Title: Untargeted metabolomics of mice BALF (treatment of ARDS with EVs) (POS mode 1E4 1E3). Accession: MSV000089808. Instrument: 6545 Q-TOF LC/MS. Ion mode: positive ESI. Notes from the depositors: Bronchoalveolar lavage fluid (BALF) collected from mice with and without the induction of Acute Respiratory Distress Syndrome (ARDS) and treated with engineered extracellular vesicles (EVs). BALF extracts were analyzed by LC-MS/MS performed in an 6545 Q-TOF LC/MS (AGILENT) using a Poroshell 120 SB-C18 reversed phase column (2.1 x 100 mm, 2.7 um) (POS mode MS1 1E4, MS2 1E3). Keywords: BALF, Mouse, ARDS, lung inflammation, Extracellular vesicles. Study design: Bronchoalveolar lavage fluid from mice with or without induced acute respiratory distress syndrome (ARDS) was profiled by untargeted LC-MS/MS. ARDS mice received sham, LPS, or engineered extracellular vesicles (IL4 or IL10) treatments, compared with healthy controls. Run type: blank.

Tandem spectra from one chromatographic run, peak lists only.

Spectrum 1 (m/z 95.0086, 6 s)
60.987 = 2 / 75.004 = 4 / 76.966 = 1 / 76.998 = 8 / 80.963 = 11 / 84.959 = 6 / 92.994 = 23 / 95.009 = 100

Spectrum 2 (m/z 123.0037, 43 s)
56.993 = 10 / 60.987 = 58 / 62.929 = 17 / 62.981 = 36 / 64.999 = 100 / 75.002 = 47 / 76.999 = 71 / 81.068 = 11 / 90.903 = 67 / 92.991 = 77 / 95.008 = 89 / 102.996 = 23 / 104.956 = 10 / 104.996 = 40

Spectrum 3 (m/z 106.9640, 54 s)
56.963 = 5 / 58.971 = 8 / 59.007 = 22 / 60.986 = 32 / 68.981 = 8 / 70.981 = 59 / 75.002 = 100 / 77.019 = 36 / 77.036 = 5 / 78.997 = 16 / 88.954 = 83 / 88.983 = 18 / 89.019 = 31 / 97.957 = 4

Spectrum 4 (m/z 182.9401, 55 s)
81.959 = 6 / 84.960 = 7 / 118.931 = 7 / 136.932 = 37 / 136.956 = 5 / 146.957 = 16 / 151.035 = 8 / 151.924 = 8 / 154.992 = 13 / 162.981 = 15 / 164.942 = 10 / 164.970 = 100 / 165.045 = 8 / 182.938 = 37

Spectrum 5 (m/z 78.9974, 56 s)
60.988 = 22 / 61.016 = 1 / 76.998 = 3 / 78.996 = 100

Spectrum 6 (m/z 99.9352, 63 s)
57.991 = 11 / 68.982 = 11 / 70.980 = 6 / 71.929 = 43 / 71.951 = 100 / 71.970 = 20 / 71.994 = 3 / 83.988 = 23 / 90.951 = 9 / 90.976 = 22 / 99.937 = 19

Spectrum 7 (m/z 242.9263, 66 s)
106.950 = 100 / 106.976 = 2 / 178.909 = 32 / 214.885 = 32 / 227.272 = 3

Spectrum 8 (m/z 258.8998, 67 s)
122.923 = 100 / 123.123 = 8 / 154.015 = 31 / 195.052 = 29 / 213.065 = 11

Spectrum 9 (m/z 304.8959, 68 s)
64.977 = 65 / 65.013 = 4 / 90.975 = 83 / 90.996 = 5 / 106.950 = 100 / 178.970 = 15 / 186.100 = 2 / 240.881 = 5 / 241.061 = 26 / 242.927 = 14 / 287.020 = 18

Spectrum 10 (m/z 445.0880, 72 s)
98.977 = 4 / 144.984 = 14 / 158.996 = 19 / 205.003 = 31 / 219.019 = 60 / 265.024 = 100 / 266.030 = 2 / 275.963 = 2 / 279.040 = 80 / 386.944 = 2 / 399.080 = 9 / 405.034 = 3

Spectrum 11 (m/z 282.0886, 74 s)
117.026 = 2 / 145.047 = 5 / 162.047 = 4 / 183.053 = 4 / 192.057 = 37 / 192.107 = 1 / 263.057 = 1 / 264.074 = 6 / 273.084 = 6 / 282.089 = 100

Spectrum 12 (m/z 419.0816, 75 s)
127.035 = 5 / 143.019 = 12 / 155.017 = 7 / 160.000 = 8 / 165.000 = 4 / 167.022 = 4 / 173.029 = 10 / 185.030 = 7 / 203.040 = 59 / 233.051 = 19 / 239.017 = 100 / 263.061 = 58 / 275.062 = 5 / 293.072 = 6
